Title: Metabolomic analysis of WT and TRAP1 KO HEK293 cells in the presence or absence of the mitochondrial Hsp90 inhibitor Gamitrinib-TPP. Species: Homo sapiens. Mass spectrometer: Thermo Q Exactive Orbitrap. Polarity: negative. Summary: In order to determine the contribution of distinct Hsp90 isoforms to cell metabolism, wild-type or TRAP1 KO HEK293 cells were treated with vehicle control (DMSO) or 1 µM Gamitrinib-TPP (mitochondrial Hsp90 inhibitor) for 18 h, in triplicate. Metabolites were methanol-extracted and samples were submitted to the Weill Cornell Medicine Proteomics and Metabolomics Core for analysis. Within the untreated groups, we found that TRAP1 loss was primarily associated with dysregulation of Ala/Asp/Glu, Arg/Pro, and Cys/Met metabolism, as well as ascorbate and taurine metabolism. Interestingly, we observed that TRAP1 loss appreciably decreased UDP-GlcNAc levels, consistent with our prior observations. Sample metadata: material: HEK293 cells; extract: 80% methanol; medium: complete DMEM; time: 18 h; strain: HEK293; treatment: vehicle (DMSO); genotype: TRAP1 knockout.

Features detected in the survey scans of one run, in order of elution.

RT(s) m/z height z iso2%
12 155.010 4.1e4 - -
14 127.999 4.2e4 - -
16 124.004 1.2e5 - -
26 155.010 3.5e4 - -
32 155.010 2.8e4 - -
34 127.999 4.9e4 - -
37 155.010 3.2e4 - -
40 91.030 7.1e4 - -
40 128.031 3.6e4 - -
41 147.031 2.6e4 - -
50 91.030 6.5e4 - -
53 155.010 3.5e4 - -
56 232.925 1.3e5 - -
62 91.030 7.9e4 - -
64 155.010 3.2e4 - -
68 91.030 5.2e4 - -
74 310.902 1.7e5 - -
74 314.928 5.9e4 - -
74 336.964 3.4e4 - -
74 233.979 2.7e4 - -
76 155.010 3.3e4 - -
89 155.010 3.5e4 - -
91 141.022 3.4e4 - -
92 141.011 4.3e4 - -
92 195.906 2.4e4 - -
96 159.031 2.7e4 - -
97 128.031 3.0e4 - -
97 155.010 2.8e4 - -
99 286.974 3.5e4 - -
99 328.984 2.6e4 - -
104 128.041 2.8e4 - -
104 149.060 2.4e4 - -
107 127.999 2.7e4 - -
109 106.041 2.3e5 - -
109 136.015 1.6e5 - -
109 91.030 8.5e4 - -
109 155.010 2.8e4 - -
109 144.020 2.7e4 - -
109 120.057 2.6e4 - -
111 148.052 3.3e4 - -
113 160.936 7.3e4 - -
115 159.939 2.4e4 - -
116 773.548 3.9e4 1 -
117 747.528 8.0e4 1 -
117 627.526 3.3e4 - -
118 141.023 4.2e4 - -
118 695.321 2.5e4 - -
120 337.206 2.5e4 - -
121 279.164 8.0e4 - -
121 445.354 5.6e4 - -
121 353.201 4.5e4 - -
121 104.333 4.1e4 - -
121 864.594 3.2e4 - -
121 155.010 2.9e4 - -
121 656.561 2.7e4 - -
121 107.036 2.6e4 - -
121 127.999 2.4e4 - -
122 365.247 3.2e5 1 34
122 375.275 1.9e5 1 -
122 400.307 1.1e5 1 -
122 91.030 8.2e4 - -
122 250.145 8.1e4 - -
122 309.174 7.8e4 - -
122 491.359 5.2e4 - -
122 313.079 4.5e4 - -
122 843.613 4.1e4 - -
122 130.041 3.8e4 - -
122 79.030 3.5e4 - -
122 367.213 3.1e4 - -
122 150.042 2.6e4 - -
122 144.981 2.5e4 - -
122 137.011 2.5e4 - -
122 162.042 2.5e4 - -
122 104.026 2.5e4 - -
123 120.020 1.4e5 - -
123 273.128 1.1e5 2 -
123 135.043 6.4e4 - -
123 133.052 6.3e4 - -
123 136.052 5.7e4 - -
123 147.031 5.4e4 - -
123 372.276 4.4e4 - -
123 463.328 4.2e4 - -
123 459.202 4.1e4 - -
123 804.589 3.7e4 - -
123 136.027 3.7e4 - -
123 107.025 3.5e4 - -
123 160.027 3.5e4 - -
123 122.036 3.2e4 - -
123 175.026 3.1e4 - -
123 415.307 3.0e4 - -
123 838.577 2.8e4 - -
123 388.156 2.6e4 - -
123 298.157 2.5e4 - -
125 818.606 1.6e5 1 -
125 844.625 9.5e4 1 -
125 327.233 9.1e4 1 -
125 124.052 8.7e4 - -
125 866.610 7.5e4 1 -
125 163.026 4.4e4 - -
125 311.296 3.8e4 - -
125 127.999 3.2e4 - -
125 144.020 3.1e4 - -
125 128.026 2.7e4 - -
125 410.237 2.4e4 - -
125 830.605 2.4e4 - -
126 816.591 1.5e5 1 -
126 790.575 1.5e5 1 -
126 449.174 9.5e4 1 33
126 445.200 8.8e4 - -
126 840.594 7.9e4 1 -
126 842.610 7.7e4 - -
126 885.569 7.0e4 - -
126 788.560 5.4e4 1 -
126 379.252 4.9e4 - -
126 814.575 4.5e4 - -
126 388.253 4.4e4 - -
126 764.536 2.9e4 - -
126 309.280 2.9e4 - -
126 132.020 2.7e4 - -
127 235.134 2.1e5 1 -
127 279.233 2.1e5 1 -
127 239.060 1.5e5 - -
127 303.233 1.4e5 1 -
127 269.249 1.0e5 1 -
127 233.155 6.9e4 - -
127 655.558 5.9e4 - -
127 421.156 4.7e4 - -
127 211.134 4.5e4 - -
127 251.129 3.5e4 - -
127 345.282 3.2e4 - -
127 128.040 2.7e4 - -
127 305.249 2.6e4 - -
127 239.140 2.5e4 - -
128 267.233 7.5e4 - -
128 351.221 7.4e4 - -
128 223.028 3.5e4 - -
128 883.553 3.0e4 - -
128 361.260 2.7e4 - -
128 277.217 2.6e4 - -
129 297.244 1.5e5 - -
129 353.049 7.0e4 - -
129 317.251 4.3e4 - -
129 886.572 3.8e4 - -
129 365.267 2.9e4 - -
131 249.186 7.9e4 - -
131 337.236 5.3e4 - -
131 447.135 3.6e4 - -
131 180.989 2.8e4 - -
132 239.129 5.9e4 - -
132 761.595 4.4e4 1 -
132 251.202 4.1e4 - -
133 241.218 1.9e5 1 -
133 239.202 5.3e4 - -
133 298.247 3.5e4 - -
135 269.212 1.5e5 1 -
135 277.181 1.4e5 1 -
135 225.186 8.7e4 - -
135 155.010 3.3e4 - -
135 299.202 3.0e4 - -
135 123.031 2.5e4 - -
136 165.041 1.0e5 - -
136 299.259 5.6e4 - -
136 223.170 5.4e4 - -
136 93.021 2.8e4 - -
136 220.938 2.5e4 - -
137 213.186 1.1e5 - -
137 225.062 4.8e4 - -
137 173.025 3.7e4 - -
137 149.061 2.8e4 - -
138 144.042 8.3e4 - -
138 277.166 7.5e4 - -
138 141.012 5.0e4 - -
138 127.998 2.7e4 - -
138 83.050 2.6e4 - -
140 293.176 1.2e5 - -
140 155.010 3.0e4 - -
141 271.228 8.5e4 - -
141 229.145 5.9e4 - -
141 197.155 2.6e4 - -
142 193.091 5.8e4 - -
142 199.077 5.0e4 - -
142 195.139 4.0e4 - -
142 165.056 2.9e4 - -
145 185.155 1.5e5 - -
145 367.065 1.0e5 1 -
145 159.939 2.4e4 - -
146 315.254 3.2e4 - -
146 244.138 3.1e4 - -
146 128.040 2.8e4 - -
146 255.010 2.6e4 - -
146 199.098 2.4e4 - -
150 126.996 2.8e4 - -
150 127.999 2.7e4 - -
150 230.997 2.4e4 - -
152 194.906 9.7e4 - -
152 169.123 3.7e4 - -
156 232.925 2.0e5 - -
156 210.932 3.4e4 - -
157 144.046 3.7e4 - -
157 180.926 3.2e4 - -
